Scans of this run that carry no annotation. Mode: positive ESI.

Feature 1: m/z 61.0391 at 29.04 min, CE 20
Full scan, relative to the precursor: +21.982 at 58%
| mass | relative abundance |
| ---: | ---: |
| 42.504 | 100 |

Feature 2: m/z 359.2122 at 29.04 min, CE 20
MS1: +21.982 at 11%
| mass | relative abundance |
| ---: | ---: |
| 57.068 | 100 |
| 66.982 | 17 |
| 91.019 | 17 |
| 107.995 | 17 |
| 131.106 | 54 |
| 221.895 | 17 |
| 229.279 | 17 |
| 236.189 | 17 |
| 270.777 | 17 |
| 340.828 | 17 |

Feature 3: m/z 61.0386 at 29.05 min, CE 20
| mass | relative abundance |
| ---: | ---: |
| 47.521 | 100 |
| 55.041 | 100 |

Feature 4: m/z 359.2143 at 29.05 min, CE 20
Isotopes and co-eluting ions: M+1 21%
| mass | relative abundance |
| ---: | ---: |
| 61.037 | 35 |
| 71.049 | 75 |
| 125.076 | 22 |
| 130.017 | 22 |
| 164.903 | 83 |
| 209.935 | 50 |
| 211.942 | 67 |
| 221.123 | 22 |
| 235.953 | 100 |
| 245.960 | 92 |
| 264.278 | 22 |
| 325.677 | 22 |
| 332.755 | 22 |
| 344.853 | 22 |

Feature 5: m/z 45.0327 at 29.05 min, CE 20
| mass | relative abundance |
| ---: | ---: |
| 41.629 | 100 |
| 42.832 | 100 |

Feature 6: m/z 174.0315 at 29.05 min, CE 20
| mass | relative abundance |
| ---: | ---: |
| 42.400 | 90 |
| 44.702 | 90 |
| 48.569 | 90 |
| 83.296 | 100 |
| 102.335 | 90 |
| 119.312 | 90 |
| 138.821 | 90 |

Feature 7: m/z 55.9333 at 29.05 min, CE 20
| mass | relative abundance |
| ---: | ---: |
| 42.660 | 6 |
| 48.331 | 6 |
| 55.934 | 100 |

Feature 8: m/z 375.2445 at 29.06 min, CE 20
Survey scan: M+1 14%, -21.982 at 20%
| mass | relative abundance |
| ---: | ---: |
| 52.983 | 3 |
| 57.075 | 3 |
| 69.926 | 3 |
| 205.012 | 3 |
| 206.102 | 3 |
| 251.996 | 3 |
| 317.220 | 6 |
| 362.923 | 3 |
| 363.977 | 3 |
| 375.244 | 100 |

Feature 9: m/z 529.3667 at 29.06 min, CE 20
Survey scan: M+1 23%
| mass | relative abundance |
| ---: | ---: |
| 45.033 | 100 |
| 54.004 | 19 |
| 108.970 | 19 |
| 133.082 | 67 |
| 196.148 | 21 |
| 226.186 | 19 |
| 317.223 | 19 |
| 350.197 | 19 |
| 353.826 | 77 |
| 366.921 | 25 |
| 406.306 | 19 |
| 432.020 | 19 |
| 469.301 | 19 |
| 503.573 | 19 |
| 512.621 | 19 |

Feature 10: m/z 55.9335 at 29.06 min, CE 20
| mass | relative abundance |
| ---: | ---: |
| 47.486 | 100 |
| 53.409 | 100 |

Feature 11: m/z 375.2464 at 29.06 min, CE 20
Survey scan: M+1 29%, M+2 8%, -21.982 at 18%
| mass | relative abundance |
| ---: | ---: |
| 40.912 | 6 |
| 57.069 | 6 |
| 74.030 | 33 |
| 81.068 | 22 |
| 116.986 | 6 |
| 137.849 | 6 |
| 145.982 | 6 |
| 222.955 | 24 |
| 223.923 | 6 |
| 233.045 | 6 |
| 251.924 | 38 |
| 269.827 | 9 |
| 284.889 | 22 |
| 313.895 | 6 |
| 349.697 | 6 |
| 375.245 | 100 |

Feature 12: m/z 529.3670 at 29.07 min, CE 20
| mass | relative abundance |
| ---: | ---: |
| 47.062 | 100 |
| 116.021 | 16 |
| 130.155 | 16 |
| 147.979 | 16 |
| 403.870 | 16 |
| 406.062 | 16 |
| 507.531 | 16 |

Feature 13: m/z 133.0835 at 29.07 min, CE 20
| mass | relative abundance |
| ---: | ---: |
| 42.252 | 100 |
| 42.637 | 100 |
| 55.567 | 100 |
| 56.027 | 100 |
| 56.093 | 100 |
| 58.108 | 100 |
| 58.220 | 100 |
| 70.747 | 100 |
| 77.801 | 100 |
| 89.382 | 100 |
| 123.338 | 100 |
| 126.495 | 100 |

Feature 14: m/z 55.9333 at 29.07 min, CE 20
| mass | relative abundance |
| ---: | ---: |
| 54.597 | 13 |
| 55.933 | 100 |

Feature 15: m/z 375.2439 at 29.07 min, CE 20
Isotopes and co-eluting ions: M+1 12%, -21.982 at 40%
| mass | relative abundance |
| ---: | ---: |
| 73.945 | 7 |
| 143.866 | 7 |
| 183.210 | 48 |
| 212.996 | 7 |
| 213.103 | 19 |
| 260.946 | 31 |
| 290.152 | 7 |
| 293.180 | 7 |
| 298.842 | 7 |
| 299.038 | 7 |
| 356.057 | 7 |
| 375.245 | 100 |

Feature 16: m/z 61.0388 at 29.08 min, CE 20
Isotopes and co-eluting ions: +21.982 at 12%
| mass | relative abundance |
| ---: | ---: |
| 43.053 | 100 |
| 51.535 | 13 |

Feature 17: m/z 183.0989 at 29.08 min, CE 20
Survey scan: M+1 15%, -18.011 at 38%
| mass | relative abundance |
| ---: | ---: |
| 43.057 | 100 |
| 47.918 | 100 |
| 74.176 | 100 |
| 86.093 | 100 |
| 99.182 | 100 |
| 131.684 | 100 |
| 143.799 | 100 |
| 169.608 | 100 |

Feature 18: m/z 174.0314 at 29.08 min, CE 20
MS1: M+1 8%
| mass | relative abundance |
| ---: | ---: |
| 65.998 | 100 |
| 87.961 | 100 |
| 114.900 | 100 |
| 120.065 | 100 |
| 130.132 | 100 |
| 141.133 | 100 |

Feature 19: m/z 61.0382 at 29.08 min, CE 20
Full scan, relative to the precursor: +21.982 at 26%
| mass | relative abundance |
| ---: | ---: |
| 43.983 | 100 |
| 48.357 | 19 |
| 50.202 | 19 |
| 57.658 | 19 |

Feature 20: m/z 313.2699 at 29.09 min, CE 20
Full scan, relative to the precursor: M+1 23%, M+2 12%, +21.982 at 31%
| mass | relative abundance |
| ---: | ---: |
| 57.033 | 100 |
| 86.951 | 79 |
| 122.107 | 19 |
| 194.229 | 19 |
| 195.955 | 19 |
| 266.080 | 19 |
| 282.155 | 62 |
| 289.034 | 19 |

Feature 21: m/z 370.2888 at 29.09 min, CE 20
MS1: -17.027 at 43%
| mass | relative abundance |
| ---: | ---: |
| 43.059 | 53 |
| 57.078 | 68 |
| 59.030 | 100 |
| 71.088 | 84 |
| 91.054 | 60 |
| 93.066 | 16 |
| 136.118 | 57 |
| 227.129 | 69 |
| 229.193 | 62 |
| 269.782 | 13 |
| 345.735 | 13 |

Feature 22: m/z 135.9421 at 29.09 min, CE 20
| mass | relative abundance |
| ---: | ---: |
| 44.400 | 100 |
| 44.592 | 100 |
| 52.181 | 100 |
| 84.312 | 100 |
| 84.968 | 100 |
| 87.701 | 100 |
| 88.200 | 100 |
| 93.372 | 100 |
| 97.153 | 100 |
| 122.558 | 100 |
| 126.769 | 100 |
| 129.173 | 100 |

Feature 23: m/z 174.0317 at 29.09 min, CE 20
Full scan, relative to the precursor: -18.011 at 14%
| mass | relative abundance |
| ---: | ---: |
| 44.240 | 16 |
| 44.853 | 16 |
| 53.624 | 16 |
| 56.963 | 100 |
| 151.967 | 16 |
| 155.282 | 16 |
| 158.749 | 18 |

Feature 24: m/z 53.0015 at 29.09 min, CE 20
| mass | relative abundance |
| ---: | ---: |
| 46.384 | 16 |
| 48.591 | 16 |
| 53.002 | 100 |

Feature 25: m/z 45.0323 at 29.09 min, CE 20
| mass | relative abundance |
| ---: | ---: |
| 40.655 | 100 |

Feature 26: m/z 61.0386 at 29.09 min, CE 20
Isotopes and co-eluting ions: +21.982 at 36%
| mass | relative abundance |
| ---: | ---: |
| 43.983 | 100 |

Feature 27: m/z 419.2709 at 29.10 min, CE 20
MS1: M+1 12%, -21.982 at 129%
| mass | relative abundance |
| ---: | ---: |
| 55.990 | 12 |
| 62.897 | 12 |
| 147.059 | 12 |
| 198.165 | 12 |
| 201.985 | 12 |
| 214.154 | 12 |
| 245.108 | 12 |
| 261.831 | 12 |
| 301.912 | 100 |
| 320.276 | 12 |
| 320.974 | 12 |
| 337.846 | 59 |
| 359.729 | 12 |
| 365.875 | 12 |
| 389.970 | 49 |
| 419.267 | 79 |

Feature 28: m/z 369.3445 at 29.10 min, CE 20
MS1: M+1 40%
| mass | relative abundance |
| ---: | ---: |
| 41.038 | 92 |
| 162.846 | 19 |
| 165.090 | 85 |
| 216.885 | 19 |
| 227.124 | 100 |
| 286.219 | 19 |
| 311.760 | 19 |
| 359.935 | 19 |

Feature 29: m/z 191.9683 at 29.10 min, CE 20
| mass | relative abundance |
| ---: | ---: |
| 51.267 | 100 |
| 52.589 | 100 |
| 71.925 | 100 |
| 81.345 | 100 |
| 102.755 | 100 |
| 107.254 | 100 |
| 107.685 | 100 |
| 187.214 | 100 |

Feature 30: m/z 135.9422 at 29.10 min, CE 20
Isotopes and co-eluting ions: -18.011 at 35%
| mass | relative abundance |
| ---: | ---: |
| 43.983 | 100 |
| 55.933 | 100 |
| 68.015 | 28 |
| 73.030 | 28 |
| 118.072 | 31 |
| 127.026 | 28 |

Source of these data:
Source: Homo sapiens
Mass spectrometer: Bruker TIMS tof MS
Extract: FASP filtrate
Material: urine
Sample: sample source: Urine; factor: Metabolite peak Area; chromatography: Reversed phase; Bruker Intensity Solo 1.8 C18-2 (2.1 × 100 mm 1.8 μm 90 Å)
Project: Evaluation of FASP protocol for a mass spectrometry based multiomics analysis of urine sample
